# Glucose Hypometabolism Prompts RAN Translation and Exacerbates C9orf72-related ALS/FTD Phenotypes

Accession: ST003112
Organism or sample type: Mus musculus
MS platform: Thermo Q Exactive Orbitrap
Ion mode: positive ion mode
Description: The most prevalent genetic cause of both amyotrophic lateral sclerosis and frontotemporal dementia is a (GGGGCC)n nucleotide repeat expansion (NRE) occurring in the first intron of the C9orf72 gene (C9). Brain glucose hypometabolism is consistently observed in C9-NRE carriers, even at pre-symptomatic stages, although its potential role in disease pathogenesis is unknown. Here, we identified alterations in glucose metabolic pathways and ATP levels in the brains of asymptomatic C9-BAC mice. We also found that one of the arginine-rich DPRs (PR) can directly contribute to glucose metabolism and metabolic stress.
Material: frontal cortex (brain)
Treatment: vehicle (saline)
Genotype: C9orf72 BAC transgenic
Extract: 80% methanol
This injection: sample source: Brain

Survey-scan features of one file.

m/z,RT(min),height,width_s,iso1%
175.071,11.25,1.1e5,12,-
638.157,11.25,9.9e4,14,-
313.113,11.25,6.8e4,8,-
384.149,11.25,6.8e4,10,-
173.091,11.25,6.6e4,16,-
144.138,11.25,6.3e4,19,-
541.159,11.25,4.6e4,12,-
247.092,11.27,2.0e5,20,-
279.154,11.27,1.5e5,24,-
284.032,11.27,6.6e4,11,-
130.042,11.27,6.3e4,5,-
261.154,11.27,2.8e4,7,-
352.053,11.29,2.0e5,24,-
282.117,11.29,1.2e5,12,-
268.059,11.29,7.2e4,7,-
298.955,11.29,7.1e4,7,-
186.184,11.29,7.0e4,15,-
523.204,11.29,2.5e4,11,-
131.162,11.31,1.8e5,470,-
652.227,11.31,1.5e5,19,-
130.056,11.31,1.2e5,12,-
80.049,11.31,8.9e4,22,-
172.169,11.31,7.1e4,27,-
345.104,11.31,4.0e4,15,-
226.037,11.33,1.7e5,19,-
159.157,11.33,1.5e5,460,-
214.098,11.33,1.4e5,25,24
249.107,11.33,9.8e4,8,-
142.086,11.33,8.0e4,11,-
133.105,11.33,7.5e4,11,-
317.082,11.33,7.3e4,13,-
479.129,11.33,4.0e4,7,-
353.107,11.33,3.5e4,9,-
374.035,11.33,2.7e4,8,-
333.059,11.34,1.3e5,12,-
354.059,11.34,8.8e4,7,-
138.091,11.34,7.7e4,24,-
339.076,11.34,6.8e4,11,-
293.083,11.34,6.7e4,7,-
466.123,11.34,3.7e4,12,-
137.073,11.34,2.8e4,8,-
82.065,11.34,2.5e4,13,-
172.059,11.36,2.7e5,14,-
394.148,11.36,1.3e5,8,-
219.995,11.36,1.2e5,14,-
383.038,11.36,1.0e5,9,-
155.081,11.36,8.9e4,69,-
85.028,11.36,8.7e4,9,-
480.112,11.36,7.5e4,9,-
227.033,11.36,3.4e4,15,-
361.057,11.36,3.3e4,15,-
347.227,11.38,9.7e4,14,-
158.117,11.38,8.7e4,389,-
345.082,11.38,8.0e4,19,-
103.062,11.38,2.9e4,7,-
306.074,11.40,1.9e5,30,-
177.032,11.40,8.0e4,24,-
317.094,11.40,5.9e4,14,-
108.080,11.42,1.0e5,377,-
380.971,11.42,7.7e4,5,-
141.065,11.42,7.6e4,374,-
139.050,11.42,7.0e4,12,-
306.128,11.42,6.4e4,10,-
508.108,11.42,5.6e4,9,-
228.231,11.42,4.9e4,5,-
116.033,11.42,4.8e4,7,-
368.055,11.42,2.9e4,5,-
327.098,11.42,1.6e4,8,-
511.095,11.44,2.2e5,11,-
451.165,11.44,1.3e5,8,-
135.055,11.44,5.0e4,11,-
351.138,11.44,2.4e4,7,-
204.086,11.46,2.5e5,11,-
161.055,11.46,9.8e4,8,-
206.048,11.46,9.3e4,7,-
232.139,11.46,8.9e4,20,-
226.068,11.46,8.3e4,10,-
213.093,11.46,8.0e4,29,-
235.912,11.46,7.6e4,6,-
184.057,11.46,6.5e4,10,-
233.914,11.46,6.5e4,6,-
110.060,11.46,6.3e4,7,-
245.059,11.46,5.6e4,8,-
290.268,11.46,5.4e4,13,-
263.049,11.46,5.3e4,12,-
262.150,11.46,4.3e4,6,-
233.112,11.46,2.0e4,10,-
88.039,11.48,2.6e5,5,-
185.091,11.48,1.4e5,12,-
112.050,11.48,9.5e4,17,-
126.066,11.48,5.8e4,387,-
157.133,11.48,4.9e4,11,-
194.102,11.48,4.8e4,28,-
187.107,11.48,4.3e4,71,-
459.184,11.48,3.9e4,8,-
230.139,11.48,3.8e4,6,-
163.072,11.48,3.6e4,7,-
653.230,11.48,3.4e4,15,-
257.148,11.48,3.3e4,8,-
134.081,11.48,3.2e4,7,-
522.201,11.50,2.6e5,16,22
326.094,11.50,2.2e5,12,-
194.117,11.50,2.2e5,468,-
318.201,11.50,1.5e5,10,-
98.060,11.50,6.7e4,12,-
154.086,11.50,5.4e4,52,-
153.065,11.50,5.1e4,16,-
291.154,11.50,4.0e4,6,-
94.065,11.50,3.7e4,11,-
212.084,11.52,9.0e4,17,-
176.102,11.52,6.4e4,23,-
342.068,11.52,6.3e4,14,-
134.037,11.52,6.1e4,7,-
213.123,11.52,5.9e4,8,-
460.192,11.52,5.9e4,11,-
431.071,11.52,5.6e4,10,-
133.060,11.52,5.4e4,4,-
349.116,11.52,4.8e4,26,-
231.133,11.52,3.4e4,11,-
527.156,11.54,2.5e5,16,18
281.097,11.54,9.8e4,10,-
345.139,11.54,7.3e4,13,-
387.069,11.54,6.3e4,7,-
115.050,11.54,6.2e4,16,-
218.113,11.54,5.5e4,29,-
108.068,11.54,3.7e4,75,-
126.074,11.54,3.0e4,11,-
142.032,11.54,1.7e4,8,-
178.008,11.56,2.5e5,12,-
201.086,11.56,6.0e4,8,-
207.158,11.56,4.9e4,364,-
162.112,11.56,3.7e4,47,-
264.046,11.56,3.5e4,13,-
233.139,11.58,1.7e5,11,-
273.118,11.58,1.5e5,11,-
204.133,11.58,9.7e4,13,-
323.100,11.58,9.1e4,28,-
502.155,11.58,8.1e4,6,-
233.164,11.58,6.1e4,11,-
149.080,11.58,5.1e4,23,-
179.063,11.58,5.1e4,370,-
122.060,11.58,4.7e4,8,-
176.091,11.58,4.6e4,48,-
213.159,11.58,4.3e4,220,-
147.983,11.58,3.5e4,12,-
167.048,11.58,3.4e4,62,-
137.107,11.58,3.3e4,8,-
130.122,11.58,1.9e4,11,-
768.120,11.60,1.8e5,13,25
281.029,11.60,1.1e5,13,-
638.211,11.60,8.4e4,8,-
267.081,11.60,7.5e4,8,-
385.002,11.60,7.3e4,10,-
173.091,11.60,7.2e4,57,-
259.091,11.60,6.4e4,10,-
390.103,11.60,6.2e4,10,-
136.112,11.60,4.9e4,373,-
407.074,11.60,4.8e4,7,-
320.064,11.60,4.3e4,6,-
162.021,11.60,3.8e4,10,-
285.118,11.62,2.7e5,13,13
391.100,11.62,2.4e5,10,-
242.063,11.62,1.6e5,10,-
308.108,11.62,1.1e5,18,-
288.118,11.62,1.1e5,11,-
277.115,11.62,9.7e4,11,-
323.030,11.62,7.8e4,6,-
212.021,11.62,7.6e4,8,-
167.081,11.62,6.9e4,368,-
444.235,11.62,6.8e4,12,-
137.065,11.62,6.3e4,232,-
127.050,11.62,5.4e4,363,-
328.124,11.62,4.7e4,22,-
119.060,11.62,4.3e4,365,-
790.099,11.62,3.9e4,7,-
247.047,11.62,3.1e4,12,-
145.133,11.62,3.1e4,169,-
234.146,11.64,2.2e5,11,-
297.033,11.64,1.0e5,10,-
314.073,11.64,9.6e4,11,-
112.075,11.64,5.0e4,361,-
487.205,11.64,4.7e4,10,-
401.007,11.64,4.4e4,8,-
442.183,11.64,4.3e4,11,-
332.155,11.64,3.8e4,11,-
173.128,11.64,3.7e4,45,-
147.082,11.64,3.6e4,12,-
440.132,11.64,3.6e4,8,-
322.069,11.64,2.8e4,10,-
322.106,11.64,1.7e4,10,-
241.030,11.66,2.0e5,11,-
249.062,11.66,1.8e5,17,-
408.089,11.66,9.8e4,7,-
275.134,11.66,6.5e4,11,-
151.086,11.66,6.4e4,361,-
198.096,11.66,5.9e4,17,-
112.999,11.66,4.4e4,11,-
383.115,11.66,4.3e4,10,-
275.102,11.66,4.1e4,17,-
247.128,11.66,3.1e4,8,-
161.128,11.66,3.0e4,10,-
311.097,11.66,2.5e4,17,-
79.989,11.68,4.5e4,9,-
262.091,11.68,4.4e4,11,-
263.012,11.68,4.4e4,7,-
309.069,11.68,4.0e4,6,-
318.128,11.68,3.5e4,17,-
216.160,11.68,3.1e4,273,-
125.090,11.68,2.9e4,33,-
213.086,11.68,2.4e4,7,-
255.058,11.70,2.4e5,7,-
280.102,11.70,1.9e5,37,15
276.154,11.70,1.2e5,10,-
157.073,11.70,5.4e4,27,-
184.065,11.70,4.8e4,6,-
271.032,11.70,4.0e4,7,-
142.049,11.70,3.8e4,50,-
106.045,11.70,3.3e4,22,-
138.066,11.70,3.2e4,355,-
134.081,11.70,2.8e4,6,-
292.101,11.72,1.7e5,20,14
233.076,11.72,1.4e5,11,-
249.107,11.72,8.7e4,12,-
247.139,11.72,8.0e4,9,-
416.070,11.72,7.7e4,7,-
89.071,11.72,4.2e4,60,-
438.052,11.72,4.1e4,7,-
147.070,11.72,3.1e4,37,-
158.165,11.72,2.8e4,21,-
76.075,11.72,2.7e4,21,-
165.102,11.72,2.7e4,24,-
156.070,11.72,2.7e4,14,-
219.097,11.75,2.5e5,15,-
250.050,11.75,2.2e5,32,-
470.142,11.75,1.7e5,24,-
228.026,11.75,1.6e5,10,-
142.019,11.75,1.0e5,10,-
99.055,11.75,7.6e4,356,-
449.108,11.75,5.6e4,14,-
175.118,11.75,4.3e4,48,-
289.161,11.75,3.8e4,9,-
163.125,11.75,3.7e4,19,-
297.980,11.75,3.3e4,12,-
289.078,11.75,3.0e4,7,-
96.063,11.75,2.5e4,21,-
174.112,11.75,2.5e4,7,-
153.077,11.75,2.4e4,7,-
132.071,11.75,2.4e4,15,-
325.091,11.77,4.9e4,11,-
84.057,11.77,2.6e4,161,-
327.007,11.79,9.3e4,20,-
128.081,11.79,6.4e4,57,-
179.982,11.79,5.0e4,26,-
488.001,11.79,2.7e4,8,-
400.146,11.79,2.5e4,12,-
684.200,11.79,2.1e4,10,-
395.160,11.79,1.8e4,6,-
305.026,11.81,2.6e5,15,-
268.102,11.81,2.0e5,38,12
559.156,11.81,1.9e5,28,21
343.011,11.81,1.7e5,14,-
565.082,11.81,1.1e5,9,-
446.045,11.81,9.1e4,13,-
466.019,11.81,8.8e4,11,-
143.023,11.81,7.5e4,14,-
183.052,11.81,6.5e4,15,-
364.993,11.81,6.1e4,17,-
270.147,11.81,5.9e4,21,-
126.102,11.81,5.1e4,38,-
263.086,11.81,4.6e4,12,-
706.100,11.81,4.6e4,6,-
205.118,11.81,4.2e4,11,-
587.064,11.81,3.8e4,10,-
607.038,11.81,3.6e4,8,-
204.122,11.81,3.1e4,349,-
423.139,11.81,2.7e4,6,-
140.034,11.81,2.7e4,14,-
150.112,11.81,2.4e4,19,-
637.132,11.81,2.3e4,6,-
145.122,11.81,1.7e4,13,-
353.113,11.83,2.2e5,13,-
290.145,11.83,8.0e4,11,-
508.169,11.83,6.4e4,20,-
278.079,11.83,5.5e4,13,-
315.157,11.83,4.1e4,16,-
136.086,11.83,3.7e4,45,-
380.122,11.83,2.6e4,6,-
126.074,11.83,2.5e4,13,-
132.082,11.83,2.2e4,11,-
200.164,11.83,1.8e4,12,-
185.990,11.85,8.8e4,17,-
262.025,11.85,2.9e4,9,-
152.047,11.85,2.7e4,26,-
259.128,11.85,2.2e4,8,-
166.086,11.87,1.0e5,393,-
260.052,11.87,9.3e4,10,-
335.134,11.87,6.5e4,25,-
562.093,11.87,4.8e4,11,-
113.090,11.87,3.9e4,49,-
120.966,11.87,3.7e4,26,-
142.035,11.87,3.0e4,9,-
163.139,11.87,3.0e4,17,-
214.144,11.87,2.7e4,27,-
216.122,11.87,2.3e4,8,-
281.020,11.87,2.2e4,9,-
513.063,11.89,7.3e4,10,-
140.081,11.89,3.7e4,355,-
535.045,11.89,3.6e4,9,-
263.106,11.89,1.8e4,8,-
302.062,11.91,2.0e5,14,-
252.072,11.91,1.1e5,10,-
372.044,11.91,1.1e5,10,-
274.068,11.91,7.1e4,10,-
195.004,11.91,4.6e4,15,-
177.087,11.91,3.5e4,16,-
654.081,11.91,2.7e4,6,-
443.081,11.91,2.3e4,13,-
140.010,11.93,1.4e5,12,-
102.091,11.93,1.1e5,385,-
284.052,11.93,7.6e4,11,-
163.053,11.93,7.0e4,64,-
212.105,11.93,4.8e4,16,-
314.039,11.93,4.4e4,9,-
226.118,11.93,3.5e4,22,-
92.070,11.93,3.2e4,27,-
290.079,11.93,3.1e4,35,-
162.123,11.93,2.9e4,22,-
336.021,11.93,2.7e4,6,-
214.047,11.93,2.5e4,6,-
147.983,11.93,2.3e4,11,-
133.049,11.93,2.3e4,5,-
808.244,11.93,2.2e4,14,-
231.026,11.95,2.0e5,12,-
248.052,11.95,1.2e5,11,-
202.070,11.95,1.2e5,12,-
116.010,11.95,1.1e5,12,-
186.123,11.95,7.9e4,369,-
98.984,11.95,5.9e4,12,-
145.097,11.95,5.2e4,367,-
132.065,11.95,5.1e4,361,-
174.076,11.95,3.8e4,53,-
190.046,11.95,3.5e4,7,-
98.060,11.95,2.2e4,10,-
253.007,11.97,1.5e5,15,-
242.076,11.97,1.2e5,12,-
238.091,11.97,9.9e4,21,-
394.026,11.97,9.0e4,12,-
393.296,11.97,3.5e4,24,-
115.039,11.97,3.3e4,10,-
163.139,11.97,3.2e4,23,-
346.125,11.97,3.1e4,7,-
251.184,11.97,3.1e4,365,-
156.065,11.97,3.0e4,115,-
230.102,11.97,2.7e4,7,-
208.132,11.97,2.7e4,21,-
186.112,11.97,2.4e4,14,-
195.087,11.97,2.4e4,12,-
453.992,11.97,2.3e4,7,-
232.117,11.97,2.2e4,13,-
184.107,11.97,2.0e4,10,-
83.063,11.97,1.9e4,15,-
261.120,12.00,8.8e4,22,-
405.198,12.00,5.8e4,46,-
191.102,12.00,4.0e4,12,-
234.096,12.00,3.4e4,35,-
134.081,12.00,2.4e4,11,-
170.117,12.00,2.4e4,345,-
134.059,12.00,2.1e4,30,-
190.107,12.02,1.4e5,67,-
689.208,12.02,5.0e4,12,-
148.055,12.02,3.6e4,12,-
143.117,12.02,2.5e4,15,-
537.164,12.02,2.4e4,9,-
684.253,12.04,1.7e5,25,31
255.064,12.04,6.7e4,10,-
120.080,12.04,5.0e4,159,-
361.037,12.04,4.7e4,17,-
308.071,12.04,4.7e4,5,-
206.065,12.04,3.8e4,13,-
209.020,12.04,3.8e4,6,-
163.125,12.04,3.8e4,25,-
133.076,12.04,3.7e4,47,-
701.095,12.04,3.0e4,12,-
176.961,12.04,2.9e4,12,-
139.123,12.04,2.7e4,351,-
209.058,12.04,2.1e4,10,-
262.139,12.06,1.2e5,10,-
346.046,12.06,8.0e4,13,-
187.071,12.06,7.1e4,10,-
245.056,12.06,6.7e4,12,-
582.059,12.06,6.7e4,10,-
304.078,12.06,3.4e4,10,-
269.073,12.06,3.3e4,9,-
164.081,12.06,2.6e4,285,-
568.135,12.06,2.6e4,7,-
161.992,12.06,2.1e4,19,-
205.081,12.08,2.5e5,11,9
241.985,12.08,1.2e5,15,-
199.034,12.08,9.4e4,10,-
317.073,12.08,8.2e4,12,-
